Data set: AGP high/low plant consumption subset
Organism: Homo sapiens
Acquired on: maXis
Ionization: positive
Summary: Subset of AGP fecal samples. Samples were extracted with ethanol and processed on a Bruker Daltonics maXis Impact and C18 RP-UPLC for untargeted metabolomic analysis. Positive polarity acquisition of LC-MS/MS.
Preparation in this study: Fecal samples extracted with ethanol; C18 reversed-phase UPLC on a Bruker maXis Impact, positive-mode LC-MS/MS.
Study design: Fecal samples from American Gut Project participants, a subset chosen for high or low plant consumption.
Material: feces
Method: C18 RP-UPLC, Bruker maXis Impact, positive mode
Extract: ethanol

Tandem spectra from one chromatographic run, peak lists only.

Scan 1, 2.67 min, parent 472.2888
# m/z,RelativeIntensity
80.055,0.208
87.043,0.293
89.059,1.000
90.063,0.070
102.067,0.213
103.041,0.062
103.073,0.042
111.073,0.075
124.080,0.198
131.071,0.071
133.085,0.708
144.076,0.113
146.094,0.106
155.098,0.245
164.106,0.131
175.095,0.088
177.112,0.236
221.142,0.102
283.183,0.071
469.264,0.048
469.763,0.083

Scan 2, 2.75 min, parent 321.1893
# m/z,RelativeIntensity
83.085,0.050
87.044,0.060
98.106,0.047
99.040,0.051
120.080,0.047
122.924,0.040
123.081,0.047
125.095,0.091
126.077,0.052
129.065,0.047
133.086,0.044
141.089,0.040
149.135,0.052
150.086,0.052
151.096,0.046
164.084,0.054
168.100,0.043
199.132,0.047
215.126,1.000
216.130,0.111
220.212,0.040
231.090,0.068
244.050,0.051
259.154,0.203
275.183,0.052
287.152,0.042
303.182,0.543
304.180,0.076

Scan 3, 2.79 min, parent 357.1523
# m/z,RelativeIntensity
81.065,0.018
89.061,0.038
91.053,0.047
97.097,0.029
102.092,0.074
103.041,0.030
123.078,0.047
127.041,0.031
129.056,0.040
135.119,0.023
137.133,0.054
145.014,0.030
198.094,0.017
215.113,0.034
216.123,0.047
219.107,0.040
228.063,0.043
235.131,0.049
242.135,0.029
255.132,0.032
258.150,0.020
259.164,0.044
261.113,0.048
296.106,0.055
299.144,0.038
337.235,0.019
355.140,0.091
355.241,0.104
357.151,1.000

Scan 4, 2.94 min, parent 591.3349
# m/z,RelativeIntensity
83.083,0.018
87.044,0.020
89.059,0.109
124.080,0.028
126.091,0.063
133.087,0.090
155.102,0.024
166.086,0.092
177.111,0.022
178.089,0.043
180.102,0.044
197.107,0.024
199.132,0.113
200.141,0.017
211.123,0.043
212.132,0.023
213.138,0.046
225.140,0.038
227.157,0.018
271.143,0.018
272.151,0.024
285.159,0.038
303.166,0.018
344.169,0.027
345.181,0.422
346.187,0.039
419.223,0.024
470.261,0.114
588.337,0.045
589.320,0.039
591.334,1.000

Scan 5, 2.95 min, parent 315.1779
# m/z,RelativeIntensity
102.091,0.057
107.086,0.058
117.067,0.046
124.116,0.053
134.110,0.035
149.053,0.019
184.135,0.065
225.174,0.057
277.221,0.030
295.195,0.073
312.674,0.019
313.202,0.218
315.178,1.000

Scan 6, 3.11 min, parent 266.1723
# m/z,RelativeIntensity
133.099,0.043
210.111,0.097
266.175,1.000

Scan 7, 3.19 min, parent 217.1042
# m/z,RelativeIntensity
121.995,0.045
133.924,0.060
153.096,0.237
158.155,0.113
164.056,0.094
174.191,0.113
217.105,1.000

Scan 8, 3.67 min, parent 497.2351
# m/z,RelativeIntensity
81.071,0.040
95.082,0.037
119.084,0.042
131.085,0.030
171.136,0.047
175.147,0.098
177.113,0.033
210.036,0.033
255.180,0.036
315.198,0.041
375.210,0.033
377.189,0.062
435.240,0.103
436.245,0.035
437.216,0.182
438.227,0.031
495.254,0.725
497.235,1.000

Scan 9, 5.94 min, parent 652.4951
# m/z,RelativeIntensity
89.060,0.042
133.085,0.067
171.137,0.531
172.142,0.053
177.111,0.047
199.169,0.525
200.171,0.057
309.278,1.000
310.283,0.174
635.472,0.102
652.499,0.110

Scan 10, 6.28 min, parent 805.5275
# m/z,RelativeIntensity
227.203,0.008
311.294,0.033
312.298,0.041
407.189,0.005
463.257,0.006
495.240,0.013
521.258,0.006
747.524,0.016
748.522,0.008
801.572,0.013
802.581,0.009
803.514,0.122
805.527,1.000

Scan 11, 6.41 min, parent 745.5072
# m/z,RelativeIntensity
89.059,0.018
133.085,0.030
171.139,0.027
177.111,0.022
227.200,0.026
228.203,0.018
311.293,0.419
312.297,0.168
313.302,0.026
682.525,0.031
742.558,0.023
745.507,1.000

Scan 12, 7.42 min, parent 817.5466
# m/z,RelativeIntensity
95.085,0.028
171.135,0.030
227.198,0.043
283.266,0.029
311.295,0.422
312.299,0.094
453.439,0.038
513.464,0.035
815.548,0.653
817.546,1.000

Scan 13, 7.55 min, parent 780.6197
# m/z,RelativeIntensity
143.109,0.018
171.134,0.024
199.171,0.023
227.200,0.313
228.205,0.063
255.229,0.037
284.267,0.013
311.293,0.028
367.352,0.026
368.358,0.015
776.513,0.013
780.619,1.000

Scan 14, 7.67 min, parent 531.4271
# m/z,RelativeIntensity
95.085,0.076
171.140,0.444
172.143,0.043
199.168,0.781
200.174,0.096
227.200,1.000
228.205,0.064
255.233,0.388
256.233,0.165

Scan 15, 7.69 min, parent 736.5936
# m/z,RelativeIntensity
79.053,0.020
115.110,0.019
117.090,0.034
133.084,0.019
137.108,0.017
143.106,0.063
149.135,0.017
171.139,0.020
175.133,0.036
199.170,0.057
227.201,0.408
228.205,0.062
233.178,0.019
255.235,0.021
271.226,0.020
283.259,0.054
311.293,0.150
312.299,0.025
359.279,0.030
367.360,0.080
368.360,0.022
733.497,0.017
734.490,0.018
736.595,1.000

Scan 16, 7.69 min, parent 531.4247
# m/z,RelativeIntensity
171.138,1.000
172.140,0.071
199.170,0.124
227.199,0.095
228.203,0.048
255.232,0.916
256.236,0.244

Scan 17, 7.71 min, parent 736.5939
# m/z,RelativeIntensity
81.027,0.039
81.071,0.045
95.084,0.033
97.099,0.036
108.087,0.051
109.099,0.031
115.071,0.044
115.112,0.027
117.090,0.168
133.077,0.027
143.109,0.251
162.136,0.025
171.135,0.117
175.132,0.048
184.074,0.029
199.172,0.111
201.158,0.025
213.141,0.039
227.201,0.540
228.206,0.050
233.218,0.032
255.228,0.080
256.231,0.041
261.215,0.030
283.264,0.099
310.284,0.045
311.295,0.177
312.289,0.064
368.357,0.042
382.842,0.025
398.001,0.028
409.366,0.027
733.498,0.064
734.014,0.029
734.486,0.073
736.594,1.000

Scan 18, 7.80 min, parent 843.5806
# m/z,RelativeIntensity
95.083,0.008
121.099,0.011
147.115,0.011
199.172,0.010
227.201,0.060
228.203,0.016
255.231,0.025
256.233,0.024
283.262,0.050
284.265,0.017
311.295,0.056
312.295,0.006
319.138,0.012
441.284,0.008
481.489,0.009
482.476,0.006
501.299,0.007
531.350,0.011
559.385,0.007
561.337,0.008
573.363,0.008
589.354,0.059
590.364,0.018
591.362,0.006
602.521,0.006
615.372,0.016
617.389,0.057
618.388,0.016
619.396,0.007
643.399,0.008
839.616,0.031
839.696,0.051
840.629,0.016
840.707,0.016
841.605,0.009
843.581,1.000

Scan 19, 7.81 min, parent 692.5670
# m/z,RelativeIntensity
143.108,0.039
171.134,0.027
199.170,0.019
227.200,0.385
228.201,0.017
255.229,0.024
283.264,0.017
311.292,0.049
312.286,0.017
692.566,1.000

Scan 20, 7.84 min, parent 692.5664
# m/z,RelativeIntensity
105.070,0.022
107.086,0.027
123.115,0.020
143.105,0.064
152.074,0.019
156.105,0.024
166.167,0.018
169.118,0.018
171.137,0.020
175.100,0.026
177.118,0.019
199.129,0.038
199.170,0.059
227.203,0.437
228.207,0.019
229.198,0.023
242.184,0.018
255.232,0.091
256.235,0.030
283.267,0.130
299.256,0.025
309.273,0.029
311.294,0.099
318.289,0.022
348.270,0.018
371.364,0.018
395.382,0.023
448.185,0.025
449.267,0.018
552.545,0.018
575.507,0.020
647.503,0.034
679.598,0.019
689.460,0.044
690.460,0.029
692.570,1.000

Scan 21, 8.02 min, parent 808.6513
# m/z,RelativeIntensity
171.137,0.071
227.200,0.238
228.203,0.026
255.231,0.216
256.235,0.051
311.293,0.117
312.301,0.022
387.308,0.010
804.527,0.011
808.652,1.000

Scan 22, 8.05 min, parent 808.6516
# m/z,RelativeIntensity
95.086,0.018
121.103,0.018
171.134,0.017
199.135,0.011
199.170,0.122
200.174,0.018
227.201,0.224
228.205,0.024
229.207,0.011
231.204,0.010
255.233,0.193
256.228,0.012
281.259,0.010
283.263,0.044
288.165,0.010
309.280,0.078
311.296,0.035
334.179,0.011
352.174,0.012
386.787,0.010
392.168,0.010
407.216,0.010
509.501,0.009
806.645,0.034
808.651,1.000

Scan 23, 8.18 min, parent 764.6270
# m/z,RelativeIntensity
85.101,0.009
87.046,0.012
171.139,0.015
199.172,0.032
227.200,0.156
228.206,0.021
255.232,0.199
256.237,0.038
283.264,0.034
309.279,0.024
310.289,0.012
311.291,0.019
762.607,0.010
764.626,1.000

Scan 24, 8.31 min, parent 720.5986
# m/z,RelativeIntensity
117.091,0.020
171.137,0.012
188.105,0.010
199.169,0.023
227.200,0.238
228.204,0.040
255.232,0.178
256.236,0.049
283.259,0.017
309.279,0.151
310.284,0.039
311.293,0.051
395.390,0.019
396.316,0.010
396.390,0.011
461.241,0.014
675.543,0.013
717.478,0.015
717.531,0.012
720.599,1.000

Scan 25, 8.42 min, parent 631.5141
# m/z,RelativeIntensity
227.201,0.965
228.203,0.138
255.232,1.000
256.236,0.103

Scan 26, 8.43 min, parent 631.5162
# m/z,RelativeIntensity
227.200,0.981
228.204,0.132
255.231,1.000
256.236,0.187

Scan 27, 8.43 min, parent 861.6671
# m/z,RelativeIntensity
227.200,1.000
228.204,0.126
309.279,0.837
310.283,0.189
857.634,0.274
858.639,0.186
859.640,0.062

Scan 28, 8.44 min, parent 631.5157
# m/z,RelativeIntensity
227.201,0.954
228.204,0.141
255.232,1.000
256.234,0.155

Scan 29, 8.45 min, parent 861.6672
# m/z,RelativeIntensity
227.201,1.000
228.203,0.125
283.263,0.043
309.279,0.786
310.281,0.151
311.293,0.045
857.632,0.248
858.637,0.212
859.637,0.053

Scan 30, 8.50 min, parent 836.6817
# m/z,RelativeIntensity
227.200,0.361
228.204,0.064
255.231,0.116
283.264,0.138
284.268,0.054
309.278,0.208
310.283,0.050
311.290,0.018
834.667,0.105
836.684,1.000

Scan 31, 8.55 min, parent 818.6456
# m/z,RelativeIntensity
227.201,1.000
228.204,0.134
309.279,0.805
310.283,0.178
814.610,0.190
815.615,0.089

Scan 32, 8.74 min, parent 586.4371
# m/z,RelativeIntensity
83.086,0.031
97.103,0.037
116.070,0.031
133.083,0.041
170.034,0.051
171.117,0.032
171.144,0.077
174.030,0.086
212.083,0.047
215.108,0.031
226.097,0.030
230.090,0.056
240.116,0.051
250.063,0.346
251.068,0.053
266.279,0.031
283.261,0.052
306.123,0.360
324.207,0.034
343.230,0.036
362.188,0.601
363.191,0.199
409.304,0.045
418.251,0.525
419.254,0.219
420.267,0.031
474.124,0.032
474.313,0.659
475.315,0.136
515.400,0.034
524.505,0.049
530.379,0.616
531.375,0.239
532.377,0.078
583.518,0.031
586.440,1.000

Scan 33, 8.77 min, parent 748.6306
# m/z,RelativeIntensity
99.057,0.014
105.069,0.015
109.100,0.018
171.136,0.015
175.132,0.013
227.200,0.313
228.161,0.013
228.202,0.076
233.184,0.016
255.231,0.092
256.234,0.049
283.260,0.174
284.269,0.016
309.281,0.184
310.281,0.035
311.299,0.023
387.304,0.016
469.314,0.014
594.594,0.014
745.514,0.032
746.543,0.014
746.617,0.058
748.631,1.000

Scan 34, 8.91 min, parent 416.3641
# m/z,RelativeIntensity
123.080,0.101
135.080,0.050
137.061,0.041
150.066,0.049
151.075,1.000
152.079,0.061
165.091,0.083
177.089,0.134
178.097,0.052
191.106,0.101
192.114,0.043
205.123,0.065
414.382,0.069
416.365,0.585

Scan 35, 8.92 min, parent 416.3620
# m/z,RelativeIntensity
111.043,0.062
115.050,0.058
122.074,0.043
123.080,0.083
135.083,0.075
149.092,0.055
150.067,0.186
151.075,1.000
152.078,0.164
164.090,0.050
177.091,0.136
189.125,0.062
191.105,0.229
205.124,0.103
219.136,0.056
416.362,0.966

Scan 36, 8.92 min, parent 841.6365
# m/z,RelativeIntensity
89.063,0.006
145.125,0.006
173.146,0.006
227.196,0.010
255.232,0.041
256.237,0.021
257.239,0.006
283.265,0.066
284.265,0.049
297.278,0.018
298.287,0.007
309.285,0.015
311.294,0.061
323.289,0.010
339.330,0.005
585.394,0.005
599.576,0.007
613.432,0.011
837.588,0.007
837.689,0.055
838.683,0.013
839.665,0.011
841.636,1.000

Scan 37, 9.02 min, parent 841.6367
# m/z,RelativeIntensity
227.201,0.036
228.202,0.015
255.231,0.091
256.233,0.015
283.266,0.024
284.264,0.011
297.278,0.006
309.279,0.066
310.280,0.007
311.294,0.051
312.297,0.026
313.309,0.006
557.367,0.005
837.688,0.028
838.685,0.016
841.639,1.000

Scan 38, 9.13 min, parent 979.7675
# m/z,RelativeIntensity
255.232,0.111
283.263,1.000
284.265,0.163
311.294,0.131

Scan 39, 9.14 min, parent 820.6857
# m/z,RelativeIntensity
145.119,0.017
227.200,0.110
255.233,0.408
256.234,0.079
283.259,0.037
284.268,0.038
309.282,0.158
310.288,0.018
311.293,0.120
312.286,0.021
337.313,0.020
818.668,0.132
820.686,1.000

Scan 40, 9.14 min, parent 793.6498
# m/z,RelativeIntensity
227.200,0.782
228.204,0.128
255.232,1.000
256.238,0.167
283.263,0.998
284.266,0.204
311.295,0.896
312.295,0.187
793.657,0.902
